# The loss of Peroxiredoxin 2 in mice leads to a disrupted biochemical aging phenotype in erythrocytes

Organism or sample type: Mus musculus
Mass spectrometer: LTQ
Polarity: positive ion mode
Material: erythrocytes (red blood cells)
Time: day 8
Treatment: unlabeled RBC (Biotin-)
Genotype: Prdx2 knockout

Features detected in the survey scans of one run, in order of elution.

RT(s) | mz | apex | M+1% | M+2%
279 | 630.4 | 1.5e4 | - | -
279 | 626.5 | 1.4e4 | - | -
280 | 650.1 | 3.4e4 | 46 | -
280 | 636.9 | 1.5e4 | - | -
280 | 525.7 | 1.5e4 | - | -
280 | 524.7 | 1.4e4 | - | -
280 | 296.2 | 1.4e4 | - | -
280 | 292.1 | 1.3e4 | - | -
280 | 644.0 | 1.2e4 | - | -
280 | 369.3 | 1.2e4 | - | -
280 | 104.2 | 4.6e4 | - | -
280 | 532.7 | 3.7e4 | - | -
280 | 662.3 | 3.6e4 | 39 | 16
280 | 523.9 | 2.5e4 | - | -
280 | 286.2 | 2.3e4 | - | -
280 | 309.3 | 1.8e4 | - | -
280 | 433.3 | 1.7e4 | - | -
280 | 277.1 | 1.6e4 | - | -
280 | 621.7 | 1.4e4 | - | -
280 | 642.0 | 1.4e4 | - | -
280 | 648.2 | 1.4e4 | - | -
280 | 825.4 | 1.4e4 | - | -
280 | 671.3 | 1.4e4 | - | -
280 | 504.5 | 1.4e4 | - | -
280 | 657.1 | 1.3e4 | - | -
280 | 435.0 | 1.3e4 | - | -
280 | 357.2 | 1.2e4 | - | -
280 | 527.5 | 1.2e4 | - | -
280 | 373.3 | 1.2e4 | - | -
280 | 646.0 | 1.1e4 | - | -
280 | 649.4 | 1.1e4 | - | -
281 | 129.1 | 6.4e4 | - | -
281 | 245.1 | 6.2e4 | - | -
281 | 241.0 | 4.5e4 | - | -
281 | 661.1 | 3.6e4 | - | -
281 | 282.0 | 3.5e4 | - | -
281 | 534.2 | 3.4e4 | - | -
281 | 672.1 | 3.1e4 | 66 | 29
281 | 667.8 | 1.6e4 | - | -
281 | 551.2 | 4.6e4 | - | -
281 | 541.3 | 4.3e4 | - | -
281 | 240.0 | 3.6e4 | - | -
281 | 542.2 | 2.6e4 | - | -
281 | 682.9 | 2.3e4 | - | -
281 | 536.2 | 1.6e4 | 37 | -
281 | 459.0 | 1.3e4 | - | -
282 | 550.1 | 5.9e4 | - | -
282 | 684.1 | 3.1e4 | 36 | -
282 | 683.1 | 2.3e4 | - | -
282 | 317.2 | 2.2e4 | - | -
282 | 678.8 | 1.7e4 | - | -
282 | 670.1 | 1.7e4 | - | -
282 | 528.3 | 1.3e4 | - | -
282 | 685.6 | 1.3e4 | - | -
282 | 689.3 | 1.3e4 | - | -
282 | 694.1 | 5.0e4 | 47 | -
282 | 560.0 | 4.0e4 | - | -
282 | 242.2 | 2.9e4 | - | -
282 | 402.5 | 1.7e4 | - | -
282 | 556.1 | 1.3e4 | - | -
282 | 154.2 | 1.3e4 | - | -
283 | 567.7 | 8.9e4 | - | -
283 | 568.7 | 6.6e4 | - | -
283 | 811.0 | 5.3e4 | - | -
283 | 559.2 | 5.0e4 | - | -
283 | 315.2 | 4.6e4 | - | -
283 | 453.8 | 4.0e4 | - | -
283 | 412.1 | 3.8e4 | - | -
283 | 410.3 | 3.4e4 | - | -
283 | 564.2 | 3.2e4 | - | -
283 | 565.0 | 2.0e4 | - | -
283 | 495.2 | 2.0e4 | - | -
283 | 433.3 | 1.9e4 | - | -
283 | 305.2 | 1.7e4 | - | -
283 | 476.2 | 1.7e4 | - | -
283 | 562.9 | 1.7e4 | - | -
283 | 344.1 | 1.6e4 | - | -
283 | 557.4 | 1.5e4 | - | -
283 | 293.1 | 1.5e4 | - | -
283 | 311.1 | 1.5e4 | - | -
283 | 690.6 | 1.4e4 | - | -
283 | 306.1 | 1.3e4 | - | -
283 | 689.7 | 1.2e4 | - | -
283 | 554.1 | 1.2e4 | - | -
283 | 569.7 | 4.0e4 | 51 | -
283 | 573.2 | 3.8e4 | - | -
283 | 711.8 | 3.4e4 | 70 | -
283 | 566.2 | 2.9e4 | - | -
283 | 707.6 | 2.9e4 | - | -
283 | 343.2 | 1.9e4 | - | -
283 | 691.9 | 1.4e4 | - | -
283 | 461.3 | 1.2e4 | - | -
283 | 703.2 | 1.2e4 | - | -
283 | 577.5 | 9.3e4 | 45 | -
283 | 440.2 | 7.3e4 | 36 | -
283 | 727.2 | 6.5e4 | - | -
283 | 728.4 | 6.0e4 | - | -
283 | 716.1 | 5.6e4 | - | -
283 | 722.7 | 3.6e4 | - | -
283 | 574.4 | 2.3e4 | - | -
283 | 590.4 | 1.6e4 | - | -
284 | 548.3 | 5.2e4 | - | -
284 | 445.3 | 4.7e4 | 29 | -
284 | 582.0 | 4.4e4 | - | -
284 | 579.6 | 4.1e4 | - | -
284 | 729.7 | 3.1e4 | - | -
284 | 571.7 | 3.1e4 | - | -
284 | 718.4 | 2.8e4 | 34 | -
284 | 592.2 | 2.6e4 | - | -
284 | 505.5 | 1.8e4 | - | -
284 | 660.1 | 1.7e4 | - | -
284 | 423.0 | 1.2e4 | - | -
284 | 596.0 | 8.2e4 | 44 | -
284 | 733.9 | 4.5e4 | 40 | -
284 | 740.5 | 2.8e4 | 38 | -
284 | 745.3 | 2.7e4 | - | -
284 | 325.3 | 2.3e4 | - | -
284 | 304.1 | 2.1e4 | - | -
284 | 408.8 | 1.7e4 | - | -
284 | 714.3 | 1.6e4 | - | -
284 | 122.3 | 1.2e4 | - | -
284 | 340.3 | 1.2e4 | - | -
285 | 200.9 | 8.1e4 | - | -
285 | 749.2 | 8.0e4 | - | -
285 | 599.4 | 6.4e4 | 56 | -
285 | 489.3 | 5.2e4 | 43 | -
285 | 592.8 | 4.4e4 | - | -
285 | 598.3 | 4.0e4 | - | -
285 | 600.7 | 3.3e4 | - | -
285 | 609.7 | 3.3e4 | - | -
285 | 467.1 | 1.6e4 | - | -
285 | 497.3 | 1.2e4 | 49 | -
285 | 608.3 | 7.7e4 | - | -
285 | 411.2 | 5.0e4 | - | -
285 | 601.6 | 4.1e4 | - | -
285 | 512.9 | 3.4e4 | - | -
285 | 751.6 | 3.0e4 | - | -
285 | 767.5 | 1.3e4 | - | -
285 | 754.1 | 1.3e4 | - | -
285 | 466.8 | 1.2e4 | - | -
285 | 782.0 | 6.3e4 | - | -
285 | 766.9 | 4.7e4 | - | -
285 | 521.8 | 3.7e4 | - | -
285 | 520.2 | 3.4e4 | - | -
285 | 762.7 | 3.0e4 | - | -
285 | 510.3 | 1.8e4 | - | -
285 | 405.9 | 1.5e4 | - | -
286 | 619.0 | 8.1e4 | - | -
286 | 533.4 | 6.7e4 | - | -
286 | 615.7 | 5.3e4 | - | -
286 | 784.6 | 5.3e4 | 35 | -
286 | 527.5 | 4.4e4 | - | -
286 | 607.0 | 4.4e4 | - | -
286 | 521.0 | 3.7e4 | - | -
286 | 617.8 | 2.9e4 | - | -
286 | 769.4 | 2.6e4 | - | -
286 | 796.3 | 2.5e4 | - | -
286 | 538.3 | 2.5e4 | - | -
286 | 526.1 | 2.3e4 | - | -
286 | 765.1 | 2.2e4 | - | -
286 | 518.8 | 1.7e4 | - | -
286 | 512.4 | 1.5e4 | - | -
286 | 776.1 | 1.2e4 | - | -
286 | 793.1 | 8.8e4 | 70 | -
286 | 624.4 | 8.6e4 | - | -
286 | 627.9 | 8.0e4 | - | -
286 | 536.7 | 5.5e4 | 18 | -
286 | 637.1 | 4.1e4 | - | -
286 | 789.3 | 2.8e4 | - | -
286 | 398.2 | 1.5e4 | - | -
286 | 408.2 | 1.2e4 | - | -
286 | 425.6 | 1.2e4 | - | -
286 | 519.4 | 1.2e4 | - | -
286 | 801.3 | 1.1e4 | - | -
286 | 436.5 | 1.1e4 | - | -
287 | 307.1 | 6.3e4 | - | -
287 | 539.5 | 5.1e4 | - | -
287 | 230.0 | 2.8e4 | - | -
287 | 308.2 | 2.4e4 | - | -
287 | 780.4 | 2.2e4 | - | -
287 | 807.4 | 1.8e4 | - | -
287 | 264.1 | 1.7e4 | - | -
287 | 360.3 | 1.7e4 | - | -
287 | 529.6 | 1.6e4 | - | -
287 | 412.7 | 1.5e4 | - | -
287 | 407.4 | 1.3e4 | - | -
287 | 653.3 | 8.6e4 | - | -
287 | 188.0 | 8.3e4 | - | -
287 | 651.0 | 8.2e4 | - | -
287 | 654.3 | 8.1e4 | - | -
287 | 547.1 | 6.8e4 | - | -
287 | 642.1 | 6.7e4 | 57 | -
287 | 817.6 | 3.8e4 | - | -
287 | 822.0 | 3.4e4 | - | -
287 | 809.1 | 2.9e4 | - | -
287 | 820.6 | 2.8e4 | - | -
287 | 552.6 | 2.6e4 | - | -
287 | 287.1 | 2.1e4 | - | -
287 | 787.4 | 1.8e4 | - | -
287 | 819.8 | 1.8e4 | - | -
